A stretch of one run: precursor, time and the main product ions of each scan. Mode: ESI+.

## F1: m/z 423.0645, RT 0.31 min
80.9474 [3]
135.0037 [3]
185.0405 [7]
203.0519 [19]
267.0430 [4]
365.1057 [100]
366.1085 [11]

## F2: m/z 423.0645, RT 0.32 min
82.9450 [3]
185.0421 [6]
203.0518 [19]
242.0224 [3]
244.0789 [4]
365.1060 [100]
366.1105 [12]
367.1039 [2]

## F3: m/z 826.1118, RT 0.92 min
146.0588 [2]
188.0707 [30]
189.0728 [4]
203.0530 [8]
205.0976 [15]
621.9284 [3]
622.0281 [100]
623.0281 [18]
624.0355 [3]
644.0169 [4]

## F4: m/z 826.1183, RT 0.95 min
188.0704 [27]
189.0751 [3]
203.0526 [6]
205.0982 [14]
206.0996 [2]
621.9219 [3]
622.0284 [100]
623.0297 [15]
624.0379 [3]
644.0190 [4]

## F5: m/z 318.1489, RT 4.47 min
87.0468 [4]
232.1114 [100]
233.1142 [19]
318.1499 [31]

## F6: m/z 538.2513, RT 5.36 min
520.2376 [18]
538.2525 [100]

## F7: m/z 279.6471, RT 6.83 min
86.0965 [11]
104.1076 [35]
112.9921 [33]
124.9994 [34]
131.0024 [22]
136.9295 [14]
149.0130 [25]
154.9418 [14]
162.9456 [14]
163.0170 [8]
172.9510 [18]
180.9560 [33]
184.0723 [100]
190.9598 [12]
198.9672 [39]
210.9666 [15]
216.9774 [41]
228.9787 [29]

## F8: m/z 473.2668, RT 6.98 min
154.9425 [6]
195.0035 [10]
210.9678 [4]
228.9785 [10]
246.9898 [5]
270.9290 [6]
308.9458 [24]
313.2746 [60]
314.2770 [9]
326.9551 [6]
364.9728 [11]
415.2230 [11]
433.2327 [100]
434.2371 [12]
449.1982 [30]
450.2021 [8]
467.2085 [21]
468.2094 [5]

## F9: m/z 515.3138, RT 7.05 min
86.0971 [6]
104.1068 [39]
105.1089 [2]
146.9814 [17]
184.0726 [5]
240.0987 [3]
313.2736 [25]
314.2790 [5]
449.1977 [2]
459.2483 [100]
460.2523 [17]
467.2087 [3]
478.2654 [3]
478.3299 [12]
479.3376 [3]
485.7773 [4]
486.2794 [2]
515.3130 [5]

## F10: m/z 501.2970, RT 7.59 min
120.9658 [6]
172.9543 [4]
195.0030 [12]
210.9683 [5]
228.9784 [6]
290.9343 [5]
308.9441 [13]
326.9530 [5]
341.3052 [55]
342.3083 [10]
364.9724 [6]
381.3008 [5]
443.2538 [14]
461.2643 [100]
462.2682 [17]
477.2283 [26]
478.2306 [10]
495.2391 [22]

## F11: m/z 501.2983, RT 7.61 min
120.9649 [5]
176.9938 [3]
195.0031 [10]
228.9780 [6]
246.9903 [3]
308.9453 [15]
326.9577 [5]
341.3051 [48]
342.3086 [8]
364.9705 [5]
381.2985 [3]
443.2510 [9]
461.2641 [100]
462.2685 [16]
477.2293 [28]
478.2290 [5]
495.2382 [14]
496.2463 [6]

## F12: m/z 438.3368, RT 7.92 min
324.2706 [6]
352.3015 [39]
353.3045 [12]
438.3366 [100]

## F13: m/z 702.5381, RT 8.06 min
89.0606 [44]
133.0860 [100]
177.1131 [50]
184.0716 [14]
221.1391 [10]
327.2041 [11]
459.2815 [10]
503.3031 [58]
504.3091 [21]
702.5394 [23]

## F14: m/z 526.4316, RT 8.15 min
89.0595 [70]
133.0846 [100]
134.0908 [17]
177.1112 [49]
178.1153 [9]
184.0738 [38]
221.1402 [13]
239.1460 [7]
283.1770 [7]
327.2007 [59]
328.2040 [17]
337.2037 [11]
341.3010 [7]

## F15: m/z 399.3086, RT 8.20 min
163.0158 [2]
175.0146 [5]
231.0755 [2]
313.2076 [2]
319.1975 [1]
331.2132 [2]
337.2068 [12]
338.2108 [1]
355.2162 [1]
399.3074 [100]

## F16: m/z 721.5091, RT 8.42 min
184.0765 [11]
308.2870 [3]
313.2704 [3]
577.5197 [25]
578.5204 [14]
579.5278 [4]
721.5064 [100]

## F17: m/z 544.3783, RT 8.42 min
123.0462 [6]
165.0538 [4]
380.3312 [48]
381.3309 [15]
544.3781 [100]

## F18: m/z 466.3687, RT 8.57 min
352.2999 [10]
353.3036 [3]
380.3296 [15]
381.3313 [5]
466.3691 [100]

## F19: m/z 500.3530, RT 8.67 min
103.0535 [5]
352.3016 [12]
500.3531 [100]

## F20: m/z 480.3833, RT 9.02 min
380.3322 [14]
381.3324 [2]
480.3844 [100]

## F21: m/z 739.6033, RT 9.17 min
123.1148 [7]
184.0735 [15]
263.2396 [9]
306.2779 [12]
308.2933 [11]
337.1039 [30]
341.3032 [5]
423.3416 [8]
599.5001 [11]
603.5353 [100]
604.5388 [10]

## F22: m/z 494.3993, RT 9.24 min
184.0736 [2]
380.3313 [13]
381.3297 [4]
494.4001 [100]

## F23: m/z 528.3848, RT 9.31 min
107.0496 [2]
131.0454 [2]
380.3333 [10]
381.3342 [2]
528.3850 [100]

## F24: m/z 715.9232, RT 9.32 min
126.0543 [33]
138.0518 [13]
144.0640 [25]
184.0719 [15]
186.0761 [59]
204.0854 [54]
252.2651 [13]
264.2695 [100]
265.2709 [19]
282.2786 [23]
306.2798 [13]
502.4958 [10]
520.5104 [33]
521.5144 [14]
575.5034 [28]
576.5062 [14]
577.5208 [55]
578.5240 [15]

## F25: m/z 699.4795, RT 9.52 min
184.0391 [5]
184.0728 [85]
601.5052 [6]
699.4742 [100]

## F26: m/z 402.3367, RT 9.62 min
105.0722 [5]
116.9709 [6]
130.0670 [5]
134.0589 [5]
135.0421 [17]
137.0634 [4]
145.0504 [22]
146.0598 [4]
147.0818 [4]
160.0748 [20]
174.0908 [4]
178.0871 [28]
179.0885 [11]
385.3292 [4]
402.3366 [100]

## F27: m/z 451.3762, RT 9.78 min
381.3373 [3]
451.3759 [100]

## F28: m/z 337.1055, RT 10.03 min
88.0763 [100]
95.0856 [26]
184.0748 [45]
264.2660 [23]
337.1085 [22]

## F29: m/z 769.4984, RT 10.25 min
164.0097 [3]
184.0733 [100]
185.0758 [3]
186.0814 [2]
195.0027 [88]
575.4994 [13]
576.5032 [8]
597.4832 [9]
598.4929 [3]
625.5284 [2]
627.5299 [5]
629.5550 [6]
630.5471 [3]
766.4868 [3]
766.5845 [5]
767.5762 [4]
769.4985 [29]

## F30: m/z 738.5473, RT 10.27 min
109.1024 [1]
184.0733 [3]
219.2149 [1]
263.2343 [1]
304.2671 [1]
309.2461 [1]
337.2754 [2]
594.4617 [1]
595.4719 [9]
596.4738 [2]
597.4844 [8]
598.4908 [3]
599.5068 [1]
601.5160 [2]
735.5076 [2]
736.0093 [2]
736.5161 [1]
738.5479 [100]

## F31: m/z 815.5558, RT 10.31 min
117.0905 [2]
125.0005 [2]
184.0735 [100]
185.0773 [4]
186.1264 [2]
337.1055 [3]
505.3418 [2]
563.3796 [2]
621.4235 [2]
813.6911 [3]
815.5585 [61]

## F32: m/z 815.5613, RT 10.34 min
117.0924 [4]
184.0733 [100]
185.0754 [5]
186.1208 [4]
389.2526 [2]
563.3738 [2]
621.4243 [3]
813.6822 [2]
815.5604 [65]

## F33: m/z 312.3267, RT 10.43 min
70.0655 [3]
84.0806 [11]
294.3168 [23]
295.3191 [4]
312.3265 [100]

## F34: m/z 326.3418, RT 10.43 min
112.1122 [5]
215.8895 [6]
233.8984 [15]
235.8942 [7]
238.8779 [7]
251.9091 [5]
256.8893 [5]
261.8958 [9]
263.8897 [7]
270.2807 [6]
324.3241 [5]
326.3416 [100]

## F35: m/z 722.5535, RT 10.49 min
184.0733 [11]
272.2611 [3]
284.2990 [3]
337.2749 [8]
538.5226 [6]
539.5225 [23]
540.5309 [3]
557.5334 [4]
599.5046 [3]
601.5139 [4]
664.4688 [4]
719.4897 [25]
719.9985 [17]
720.4918 [11]
720.9859 [3]
722.5541 [100]

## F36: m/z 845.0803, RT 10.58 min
117.0885 [4]
157.1041 [4]
184.0723 [6]
389.2524 [5]
447.2909 [5]
563.3827 [4]
621.4134 [4]
764.5132 [4]
843.5706 [9]
845.0850 [100]

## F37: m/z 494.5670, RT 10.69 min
187.0369 [27]
188.0383 [5]
270.3191 [4]
336.7945 [3]
453.3336 [10]
491.3064 [3]
494.5681 [100]

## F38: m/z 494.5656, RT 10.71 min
184.0700 [3]
187.0350 [39]
188.0403 [4]
205.0401 [3]
268.3010 [3]
270.3169 [3]
308.8094 [3]
453.3333 [14]
454.3397 [4]
478.4974 [3]
494.5648 [100]

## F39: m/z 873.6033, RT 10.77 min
186.1243 [4]
188.0923 [6]
206.0999 [3]
220.0343 [6]
239.2360 [3]
263.2360 [4]
286.0676 [3]
304.0848 [4]
305.9793 [3]
575.5034 [100]
576.5067 [17]
599.5040 [4]
621.4057 [2]
794.5321 [6]
795.5358 [4]
842.5433 [3]
860.5662 [3]
873.6003 [66]

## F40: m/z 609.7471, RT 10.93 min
186.1271 [5]
203.0531 [4]
447.2948 [5]
609.7458 [100]

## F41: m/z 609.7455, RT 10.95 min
409.2708 [4]
606.4091 [3]
609.7439 [100]

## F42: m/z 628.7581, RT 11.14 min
175.1328 [5]
447.2889 [5]
563.3839 [4]
628.7598 [100]

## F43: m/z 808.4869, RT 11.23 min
167.9804 [6]
184.0720 [12]
185.9876 [3]
301.2118 [4]
373.2098 [5]
415.2169 [2]
480.2526 [4]
487.2189 [5]
530.2695 [2]
552.2488 [9]
553.2477 [2]
637.4805 [21]
638.4832 [11]
639.4878 [2]
765.4446 [2]
804.5660 [2]
806.5662 [2]
808.4865 [100]

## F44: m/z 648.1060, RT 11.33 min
645.4807 [6]
646.5178 [6]
648.1066 [100]

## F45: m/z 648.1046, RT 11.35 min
447.2953 [6]
648.1080 [100]

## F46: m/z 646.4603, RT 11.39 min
371.2477 [39]
389.2534 [35]
409.2675 [36]
409.7704 [38]
560.5016 [73]
643.4283 [41]
643.7738 [100]
644.1055 [47]

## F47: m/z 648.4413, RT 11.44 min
117.0920 [3]
186.1219 [2]
313.1878 [2]
380.2413 [4]
389.2521 [2]
409.2647 [4]
438.2870 [3]
467.3069 [2]
505.3442 [4]
563.3780 [3]
587.4637 [2]
621.4153 [3]
632.0898 [2]
632.7702 [2]
648.4418 [100]

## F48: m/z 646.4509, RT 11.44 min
342.2229 [28]
351.2225 [22]
380.2462 [41]
389.2574 [31]
409.2636 [22]
438.2954 [29]
438.8021 [20]
447.2924 [32]
467.3048 [24]
505.3342 [22]
586.5138 [26]
587.4669 [24]
621.4221 [21]
632.4132 [22]
643.4330 [69]
643.7696 [100]
644.1040 [62]
644.4347 [44]

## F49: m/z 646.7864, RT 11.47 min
117.0897 [18]
233.1794 [19]
331.2111 [19]
409.2719 [25]
438.2895 [26]
447.2842 [23]
467.8050 [20]
505.3348 [24]
533.3298 [20]
643.4318 [60]
643.7677 [100]
644.1006 [49]
644.4401 [30]

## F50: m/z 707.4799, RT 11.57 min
90.9760 [4]
639.4972 [100]
640.4973 [38]
641.5026 [10]
705.4585 [3]

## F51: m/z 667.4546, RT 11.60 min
666.7735 [24]
667.1052 [25]
667.3470 [6]
667.4527 [100]
667.6792 [5]
667.7845 [91]

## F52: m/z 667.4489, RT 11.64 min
371.2381 [4]
651.4280 [4]
664.4628 [4]
665.5590 [4]
667.4500 [100]

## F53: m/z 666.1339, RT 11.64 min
117.0892 [42]
417.2442 [34]
533.3233 [33]
621.4287 [35]
651.7639 [34]
662.7784 [88]
663.1112 [100]
663.4514 [70]
663.5029 [78]

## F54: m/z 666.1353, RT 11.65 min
467.3060 [32]
475.2897 [40]
505.3303 [30]
533.3278 [31]
539.3610 [31]
662.7902 [65]
663.1136 [88]
663.4591 [71]
663.5003 [100]
663.7766 [40]

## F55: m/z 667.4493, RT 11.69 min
331.2096 [2]
389.2495 [3]
394.2399 [3]
394.7489 [2]
409.2698 [2]
438.2848 [2]
447.2946 [2]
475.2953 [2]
505.3446 [2]
533.3326 [2]
563.3685 [2]
621.4168 [2]
664.5580 [2]
665.5474 [2]
667.4505 [100]

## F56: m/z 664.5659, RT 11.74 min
264.2719 [3]
313.1978 [4]
409.2604 [3]
447.2989 [4]
505.3282 [4]
533.3255 [3]
563.3727 [3]
591.3797 [3]
651.4412 [3]
652.1059 [3]
662.1104 [3]
662.4474 [5]
662.7822 [21]
664.5659 [100]

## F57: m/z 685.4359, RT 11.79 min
685.2619 [1]
685.4365 [100]

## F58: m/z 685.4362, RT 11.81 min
609.3995 [1]
685.4366 [100]

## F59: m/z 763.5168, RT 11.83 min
101.0708 [100]
102.0738 [9]
164.0086 [2]
239.2345 [2]
313.2731 [4]
354.2787 [3]
385.2753 [4]
623.5032 [72]
624.5073 [26]
625.5158 [6]

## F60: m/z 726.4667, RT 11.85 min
685.4365 [100]
686.4396 [48]
687.4438 [10]

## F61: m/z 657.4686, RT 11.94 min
90.9750 [4]
589.4140 [4]
589.4802 [100]
590.4855 [41]
591.4838 [10]

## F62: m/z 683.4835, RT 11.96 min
90.9760 [3]
452.7980 [2]
615.4952 [100]
616.4991 [38]
617.5045 [7]
671.1188 [3]

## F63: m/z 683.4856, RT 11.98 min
90.9759 [4]
615.4958 [100]
616.5004 [40]
617.5030 [10]

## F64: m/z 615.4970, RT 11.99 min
615.4946 [100]
615.5831 [13]

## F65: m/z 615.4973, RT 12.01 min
615.4957 [100]
615.5838 [11]

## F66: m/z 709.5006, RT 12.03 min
90.9787 [3]
641.3895 [2]
641.5118 [100]
642.5120 [53]
643.5184 [11]
706.4769 [4]

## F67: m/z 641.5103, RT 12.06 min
639.4028 [5]
641.5108 [100]

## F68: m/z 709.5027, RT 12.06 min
641.4031 [3]
641.5106 [100]
642.5151 [45]
643.5212 [11]
687.1323 [2]
705.7983 [3]
706.1383 [5]
706.4662 [3]

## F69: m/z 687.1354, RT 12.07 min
615.4897 [13]
616.5029 [12]
685.4366 [24]
687.1380 [100]

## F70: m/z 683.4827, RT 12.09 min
90.9759 [4]
186.1250 [3]
339.2854 [3]
409.7729 [3]
467.3094 [2]
496.3325 [2]
615.3989 [3]
615.4966 [100]
616.4988 [35]
617.5022 [9]
671.1263 [2]
680.4620 [4]
681.4636 [8]
681.7832 [4]

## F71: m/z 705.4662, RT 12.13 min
539.3570 [6]
641.5093 [100]
642.5219 [23]
691.1316 [7]
703.5622 [6]
705.4712 [53]

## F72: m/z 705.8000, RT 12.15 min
337.2736 [5]
359.2538 [5]
481.3025 [6]
641.5138 [100]
642.5150 [37]
705.7982 [53]

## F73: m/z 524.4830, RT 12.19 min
241.1929 [5]
522.5054 [8]
522.5996 [100]
524.4834 [13]

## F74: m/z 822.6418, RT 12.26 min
819.5580 [1]
820.5659 [1]
822.6427 [100]

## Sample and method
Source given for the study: food metagenome
Instrument: maXis
Study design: Untargeted metabolomics of a plate of diverse complex foods from the Global FoodOmics project, extracted with ethanol. The runs cover many different foods with no controlled comparison, plus solvent blanks and a standard mix.
Preparation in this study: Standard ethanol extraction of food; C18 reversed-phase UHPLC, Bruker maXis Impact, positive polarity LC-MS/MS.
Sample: extract: ethanol; material: Egg_omelet_or_scrambled_egg_from_fast_food_restaurant; method: C18 RP-UHPLC, maXis Impact, positive LC-MS/MS
Project: GFOP - Food - Plate13 complex
Accession: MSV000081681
